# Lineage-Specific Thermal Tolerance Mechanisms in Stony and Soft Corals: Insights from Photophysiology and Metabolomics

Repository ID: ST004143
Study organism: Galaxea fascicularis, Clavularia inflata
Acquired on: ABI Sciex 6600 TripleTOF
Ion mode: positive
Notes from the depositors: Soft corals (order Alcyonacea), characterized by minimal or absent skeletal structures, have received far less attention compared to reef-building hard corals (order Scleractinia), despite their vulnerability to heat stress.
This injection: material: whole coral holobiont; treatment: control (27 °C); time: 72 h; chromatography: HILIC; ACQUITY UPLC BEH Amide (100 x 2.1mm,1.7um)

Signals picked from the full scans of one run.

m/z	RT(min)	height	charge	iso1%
314.233	3.21	4.2e6	-	-
625.507	3.21	2.8e6	1	35
600.410	3.21	2.6e6	-	-
216.123	3.21	2.3e6	-	-
500.483	3.21	2.2e6	-	-
473.300	3.21	2.0e6	-	-
214.166	3.21	1.8e6	-	-
665.499	3.21	1.7e6	-	-
535.240	3.21	1.5e6	-	-
695.325	3.21	1.2e6	-	-
428.337	3.22	8.7e6	1	23
608.361	3.22	3.2e6	-	-
415.157	3.22	2.9e6	-	-
126.066	3.22	2.8e6	-	-
330.166	3.22	2.3e6	-	-
198.124	3.22	2.2e6	-	-
588.374	3.22	2.1e6	-	-
447.198	3.22	2.0e6	-	-
478.366	3.22	1.8e6	-	-
548.348	3.22	1.6e6	-	-
610.361	3.22	1.6e6	-	-
101.035	3.22	1.5e6	-	-
174.124	3.22	1.5e6	-	-
629.502	3.22	1.4e6	-	-
543.201	3.22	1.3e6	-	-
554.235	3.23	1.2e7	1	23
415.172	3.23	1.2e7	1	19
680.286	3.23	9.7e6	1	27
397.161	3.23	9.1e6	1	22
429.187	3.23	9.0e6	1	21
549.219	3.23	8.6e6	1	25
416.337	3.23	6.9e6	1	28
790.314	3.23	6.7e6	1	45
297.185	3.23	6.5e6	-	-
804.330	3.23	5.9e6	1	52
384.177	3.23	5.2e6	-	-
400.172	3.23	3.4e6	-	-
535.204	3.23	2.5e6	-	-
433.182	3.23	2.3e6	-	-
674.268	3.23	2.3e6	-	-
315.196	3.23	2.3e6	-	-
351.119	3.23	2.2e6	-	-
410.233	3.23	2.2e6	-	-
647.257	3.23	2.1e6	-	-
384.149	3.23	1.9e6	-	-
464.166	3.23	1.7e6	-	-
525.219	3.23	1.7e6	-	-
674.367	3.23	1.5e6	-	-
186.077	3.23	1.5e6	-	-
180.102	3.23	1.4e6	-	-
73.919	3.23	1.3e6	-	-
159.067	3.23	1.3e6	-	-
504.478	3.23	1.3e6	-	-
123.067	3.23	1.3e6	-	-
267.098	3.23	1.2e6	-	-
558.228	3.23	1.2e6	-	-
582.401	3.24	6.8e6	1	39
628.443	3.24	5.7e6	1	38
508.377	3.24	3.8e6	1	37
518.359	3.24	3.1e6	1	25
412.306	3.24	3.0e6	-	-
502.294	3.24	2.6e6	-	-
101.107	3.24	1.6e6	-	-
464.351	3.24	1.5e6	-	-
209.151	3.25	1.6e7	-	-
242.161	3.25	4.1e6	-	-
414.322	3.25	4.0e6	1	25
194.118	3.25	2.8e6	-	-
254.161	3.25	2.5e6	-	-
450.335	3.26	1.5e7	1	27
432.324	3.26	5.7e6	1	22
300.192	3.26	4.4e6	-	-
289.158	3.26	1.9e6	-	-
100.112	3.27	1.4e7	1	7
480.309	3.27	4.7e6	1	31
312.217	3.27	2.9e6	-	-
266.212	3.27	2.6e6	-	-
319.114	3.27	1.8e6	-	-
339.289	3.27	1.5e6	-	-
494.362	3.27	1.1e6	-	-
410.290	3.29	2.8e6	1	23
365.193	3.29	1.8e6	-	-
538.263	3.29	1.7e6	-	-
561.862	3.30	2.5e6	-	-
550.336	3.30	1.7e6	-	-
490.328	3.30	1.6e6	-	-
425.303	3.30	1.4e6	-	-
112.051	3.31	8.0e6	-	-
277.139	3.31	3.3e6	-	-
201.087	3.31	2.6e6	-	-
527.282	3.31	1.3e6	-	-
219.098	3.32	1.1e7	1	10
594.364	3.32	6.4e6	1	38
174.124	3.32	5.3e6	-	-
402.322	3.32	3.1e6	-	-
400.306	3.32	3.1e6	1	23
600.411	3.32	2.5e6	1	40
673.528	3.32	2.0e6	1	43
413.236	3.32	1.8e6	-	-
548.504	3.32	1.6e6	-	-
214.166	3.33	9.4e6	-	-
178.134	3.33	8.0e6	-	-
427.390	3.33	7.6e6	1	24
112.087	3.33	7.4e6	-	-
454.330	3.33	4.2e6	1	26
155.129	3.33	1.7e6	-	-
659.513	3.34	6.4e6	1	44
534.489	3.34	5.0e6	1	41
349.285	3.34	3.1e6	1	26
641.503	3.34	1.5e6	-	-
516.478	3.34	1.4e6	-	-
138.103	3.34	1.4e6	-	-
413.374	3.35	4.5e6	1	25
141.102	3.35	3.0e6	-	-
74.097	3.35	3.0e6	-	-
188.128	3.35	2.2e6	-	-
166.055	3.35	1.3e6	-	-
384.177	3.36	1.5e7	-	-
297.185	3.36	1.3e7	1	22
790.315	3.36	1.0e7	1	42
804.330	3.36	9.2e6	1	38
400.172	3.36	9.0e6	-	-
508.193	3.36	7.9e6	1	23
522.209	3.36	6.6e6	1	20
433.182	3.36	6.5e6	-	-
447.198	3.36	5.9e6	-	-
437.153	3.36	5.4e6	-	-
337.103	3.36	5.2e6	-	-
351.119	3.36	5.2e6	-	-
315.196	3.36	4.8e6	-	-
414.188	3.36	4.6e6	-	-
535.204	3.36	4.6e6	-	-
410.233	3.36	4.6e6	-	-
687.249	3.36	4.5e6	1	43
701.264	3.36	4.2e6	1	36
418.182	3.36	4.2e6	1	22
423.138	3.36	4.1e6	-	-
647.256	3.36	3.7e6	1	29
651.250	3.36	3.6e6	1	25
562.201	3.36	3.6e6	-	-
633.241	3.36	3.3e6	-	-
424.171	3.36	3.2e6	-	-
674.268	3.36	3.1e6	1	44
299.201	3.36	2.9e6	-	-
290.123	3.36	2.9e6	-	-
321.156	3.36	2.9e6	-	-
525.220	3.36	2.7e6	-	-
258.097	3.36	2.4e6	-	-
299.160	3.36	2.3e6	-	-
279.098	3.36	2.3e6	-	-
365.135	3.36	2.2e6	-	-
558.229	3.36	2.1e6	-	-
526.203	3.36	2.1e6	-	-
73.919	3.36	2.1e6	-	-
654.252	3.36	2.1e6	-	-
660.252	3.36	2.1e6	-	-
265.082	3.36	2.0e6	-	-
557.246	3.36	2.0e6	-	-
392.145	3.36	2.0e6	-	-
640.236	3.36	1.9e6	-	-
572.245	3.36	1.9e6	-	-
75.476	3.36	1.9e6	-	-
272.113	3.36	1.9e6	-	-
282.191	3.36	1.7e6	-	-
298.274	3.36	1.6e6	-	-
635.256	3.36	1.6e6	-	-
274.274	3.36	1.5e6	-	-
543.231	3.36	1.5e6	-	-
703.222	3.36	1.5e6	-	-
267.098	3.36	1.5e6	-	-
199.098	3.36	1.5e6	-	-
311.124	3.36	1.4e6	-	-
649.272	3.36	1.2e6	-	-
717.238	3.36	1.2e6	-	-
578.175	3.36	1.1e6	-	-
779.298	3.36	1.1e6	-	-
915.362	3.36	1.1e6	-	-
723.320	3.36	1.1e6	-	-
399.358	3.37	1.3e7	1	25
288.217	3.37	3.9e6	-	-
347.183	3.37	3.7e6	-	-
115.123	3.37	1.4e6	-	-
388.306	3.39	6.9e6	1	26
386.290	3.39	6.7e6	1	23
195.135	3.39	2.9e6	-	-
266.069	3.39	1.2e6	-	-
174.149	3.40	6.3e6	1	8
592.349	3.40	1.6e6	-	-
436.215	3.40	1.2e6	-	-
88.112	3.41	5.4e6	-	-
968.659	3.41	3.7e6	1	58
398.290	3.41	3.0e6	1	24
513.267	3.41	1.3e6	-	-
481.340	3.41	1.1e6	-	-
177.066	3.43	6.2e6	-	-
384.275	3.43	5.3e6	1	22
347.145	3.43	1.7e6	-	-
940.628	3.43	1.6e6	1	64
124.087	3.44	1.2e7	1	6
434.340	3.44	7.7e6	1	28
